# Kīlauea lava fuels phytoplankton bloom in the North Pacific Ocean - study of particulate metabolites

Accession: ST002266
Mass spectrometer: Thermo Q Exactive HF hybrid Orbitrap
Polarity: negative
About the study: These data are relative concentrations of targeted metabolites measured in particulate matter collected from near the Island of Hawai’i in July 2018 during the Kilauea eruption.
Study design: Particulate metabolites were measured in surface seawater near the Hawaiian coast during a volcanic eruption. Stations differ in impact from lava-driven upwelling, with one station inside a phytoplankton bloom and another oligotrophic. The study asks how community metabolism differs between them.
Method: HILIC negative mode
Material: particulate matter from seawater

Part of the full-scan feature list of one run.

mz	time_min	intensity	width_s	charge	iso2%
170.8326	10.74	1.7e5	14	-	-
176.8168	10.74	7.5e4	9	-	-
165.0399	10.74	6.8e4	28	-	-
288.1038	10.74	5.5e4	10	-	-
239.1132	10.74	5.1e4	11	-	-
170.9367	10.74	4.0e4	9	-	-
133.9842	10.76	2.5e5	7	-	-
250.1298	10.76	8.9e4	11	-	-
151.9505	10.76	7.2e4	23	-	-
147.0292	10.76	7.2e4	9	-	-
117.9277	10.76	6.9e4	7	-	-
114.9007	10.76	5.0e4	11	-	-
214.0798	10.77	1.8e5	9	-	-
96.9764	10.77	1.8e5	8	-	-
61.0099	10.77	9.5e4	7	-	-
191.0557	10.77	8.4e4	8	-	-
130.9828	10.77	6.4e4	11	-	-
222.9699	10.77	5.3e4	8	-	-
301.1410	10.79	1.7e5	12	-	-
312.1307	10.79	1.4e5	11	-	-
72.9919	10.79	1.2e5	13	-	-
174.0766	10.79	9.9e4	10	-	-
180.8124	10.79	5.6e4	9	-	-
114.9352	10.81	2.7e5	15	-	-
61.0017	10.81	1.8e5	8	-	-
117.0911	10.81	6.2e4	21	-	-
223.7979	10.81	5.0e4	7	-	-
60.9737	10.82	1.0e5	22	-	-
135.9818	10.82	6.8e4	8	-	-
87.0076	10.82	6.4e4	36	-	-
268.0717	10.82	5.4e4	8	-	-
256.2365	10.84	9.7e4	133	-	-
284.2682	10.84	8.5e4	12	-	-
84.0079	10.84	8.3e4	49	-	-
88.0029	10.84	5.0e4	13	-	-
214.8327	10.85	7.0e4	12	-	-
61.1146	10.87	3.4e5	7	-	-
61.0273	10.87	1.7e5	12	-	-
61.0170	10.88	1.6e5	5	-	-
129.0547	10.88	7.1e4	11	-	-
60.8694	10.90	3.0e5	10	-	-
152.9259	10.90	6.3e4	15	-	-
232.9246	10.91	3.1e5	4	-	-
166.9274	10.91	1.8e5	4	-	-
215.0327	10.91	1.8e5	6	-	-
138.8593	10.91	1.7e5	3	-	-
209.9339	10.91	1.0e5	10	-	-
163.0428	10.91	9.0e4	6	-	-
173.9569	10.91	7.7e4	27	-	-
167.0570	10.91	5.9e4	8	-	-
106.0400	10.93	2.7e5	5	-	-
115.0391	10.93	2.3e5	14	-	-
109.0397	10.93	8.4e4	4	-	-
129.0911	10.93	8.0e4	65	-	-
195.9055	10.93	7.6e4	13	-	-
96.9764	10.94	3.2e5	39	-	-
143.1069	10.94	2.1e5	239	-	-
95.9750	10.94	1.3e5	9	-	-
254.8824	10.94	1.2e5	16	-	-
78.9657	10.94	1.2e5	22	-	-
157.9973	10.94	7.2e4	6	-	-
112.9982	10.94	6.4e4	15	-	-
116.9490	10.94	6.3e4	26	-	-
79.9562	10.96	2.5e5	9	-	-
170.9963	10.96	1.6e5	18	-	-
252.8844	10.96	1.3e5	16	-	-
96.9838	10.96	1.2e5	9	-	-
138.0188	10.96	9.5e4	14	-	-
88.0393	10.97	2.4e5	12	-	-
194.9055	10.97	2.2e5	81	-	-
77.9684	10.97	1.6e5	15	-	-
60.9666	10.97	1.6e5	17	-	-
142.9164	10.97	1.5e5	39	-	-
155.0585	10.97	1.0e5	14	-	-
284.2682	10.97	1.0e5	42	-	-
154.0615	10.97	1.0e5	9	-	-
61.0168	10.99	1.3e5	22	-	-
229.0023	10.99	6.7e4	15	-	-
152.9704	11.00	9.9e4	23	-	-
117.9277	11.00	5.0e4	9	-	-
156.9430	11.02	7.0e4	10	-	-
115.0754	11.03	2.3e5	31	-	-
205.0715	11.03	1.5e5	10	-	-
227.7408	11.03	1.1e5	57	-	-
162.9762	11.03	5.5e4	9	-	-
212.8726	11.07	5.6e4	23	-	-
61.0360	11.08	1.6e5	34	-	-
93.0335	11.10	2.1e5	18	-	-
94.9631	11.10	8.9e4	46	-	-
170.8327	11.10	6.9e4	8	-	-
60.8694	11.11	2.9e5	5	-	-
129.0184	11.11	2.7e5	8	-	-
85.0283	11.11	1.3e5	14	-	-
157.0118	11.11	7.0e4	5	-	-
211.2816	11.11	5.2e4	9	-	-
195.9055	11.11	5.1e4	13	-	-
256.0958	11.13	1.5e5	10	-	-
87.0076	11.13	6.8e4	10	-	-
169.0977	11.13	5.1e4	8	-	-
242.0800	11.14	1.3e5	12	-	-
136.8908	11.14	5.4e4	7	-	-
318.0965	11.16	2.1e5	12	-	-
197.0217	11.16	9.0e4	7	-	-
114.9352	11.17	2.4e5	8	-	-
60.9735	11.17	1.2e5	8	-	-
61.0042	11.17	1.0e5	6	-	-
117.0184	11.17	5.9e4	10	-	-
76.9969	11.17	5.0e4	10	-	-
61.0087	11.19	9.8e4	23	-	-
101.0233	11.19	8.7e4	89	-	-
98.0236	11.19	8.2e4	39	-	-
270.0663	11.19	7.1e4	9	-	-
350.8677	11.20	1.5e5	73	-	-
61.0098	11.20	1.2e5	32	-	-
218.9698	11.20	6.7e4	16	-	-
117.0911	11.20	5.7e4	14	-	-
151.9504	11.20	4.8e4	6	-	-
171.1384	11.23	9.0e4	35	-	-
212.8345	11.23	7.1e4	5	-	-
249.9704	11.25	1.8e5	57	-	-
103.0390	11.25	8.2e4	38	-	-
60.9740	11.26	1.2e5	24	-	-
199.1699	11.28	7.1e4	22	-	-
203.9358	11.29	6.1e4	9	-	-
117.9277	11.29	5.5e4	6	-	-
114.9352	11.31	2.9e5	8	-	-
130.9827	11.31	7.5e4	12	-	-
270.0663	11.32	9.7e4	17	-	-
116.9490	11.32	7.4e4	6	-	-
132.0557	11.34	1.9e5	7	-	-
109.0397	11.34	1.1e5	16	-	-
61.0169	11.34	1.1e5	28	-	-
211.2817	11.34	6.5e4	25	-	-
211.0376	11.36	1.6e5	9	-	-
63.9996	11.37	7.5e4	7	-	-
111.0189	11.37	7.5e4	16	-	-
117.0183	11.37	6.9e4	7	-	-
95.9750	11.37	5.8e4	6	-	-
96.9837	11.39	9.9e4	27	-	-
193.9729	11.39	7.0e4	5	-	-
127.0503	11.39	5.9e4	11	-	-
330.0616	11.40	1.6e5	14	-	-
166.9273	11.40	9.1e4	13	-	-
214.8325	11.40	7.6e4	7	-	-
152.9703	11.40	6.4e4	11	-	-
112.9222	11.40	4.5e4	7	-	-
61.0269	11.42	1.7e5	27	-	-
212.8343	11.42	6.0e4	16	-	-
115.0754	11.45	2.3e5	81	-	-
112.9982	11.45	6.2e4	20	-	-
87.0076	11.45	6.2e4	5	-	-
191.0556	11.46	2.3e5	10	-	-
107.0352	11.46	1.5e5	9	-	-
150.9373	11.46	1.0e5	23	-	-
98.0236	11.46	8.6e4	44	-	-
112.9846	11.46	7.4e4	26	-	-
136.9571	11.48	6.3e4	7	-	-
131.0453	11.49	1.2e5	10	-	-
178.0365	11.51	1.3e5	12	-	-
152.9704	11.51	9.5e4	25	-	-
61.0039	11.51	8.5e4	6	-	-
222.9299	11.51	7.2e4	11	-	-
214.0814	11.52	2.4e5	8	-	-
289.0420	11.52	1.3e5	7	-	-
171.1384	11.52	8.6e4	31	-	-
212.8726	11.52	6.4e4	10	-	-
212.1320	11.52	5.5e4	5	-	-
283.2646	11.54	3.3e5	243	-	-
114.9352	11.54	2.7e5	5	-	-
280.1042	11.54	2.6e5	13	-	-
321.0499	11.54	2.0e5	15	-	-
157.9971	11.55	7.9e4	29	-	-
157.0003	11.55	7.5e4	29	-	-
287.1254	11.58	2.8e5	13	-	-
84.0079	11.58	6.1e4	13	-	-
377.0864	11.60	1.3e5	9	-	-
151.0394	11.60	5.3e4	5	-	-
353.0846	11.61	1.1e5	11	-	-
252.8845	11.61	8.5e4	10	-	-
560.8769	11.61	8.2e4	52	-	-
254.8823	11.61	6.8e4	11	-	-
117.0910	11.61	6.4e4	19	-	-
88.0393	11.61	6.1e4	6	-	-
218.9698	11.61	5.8e4	5	-	-
251.9216	11.61	4.8e4	8	-	-
132.8669	11.63	3.0e5	66	-	-
269.1149	11.63	9.4e4	7	-	-
138.0188	11.63	6.3e4	12	-	-
89.0233	11.64	8.9e4	13	-	-
228.0701	11.64	8.9e4	44	-	-
363.0789	11.64	8.9e4	11	-	-
60.9764	11.64	8.7e4	9	-	-
112.9846	11.64	5.6e4	7	-	-
332.1189	11.66	1.1e5	12	-	-
103.0390	11.66	9.2e4	26	-	-
120.9538	11.66	6.7e4	6	-	-
60.9669	11.67	1.4e5	5	-	-
207.9531	11.67	8.3e4	41	-	-
193.9729	11.67	7.1e4	10	-	-
190.9184	11.67	6.7e4	10	-	-
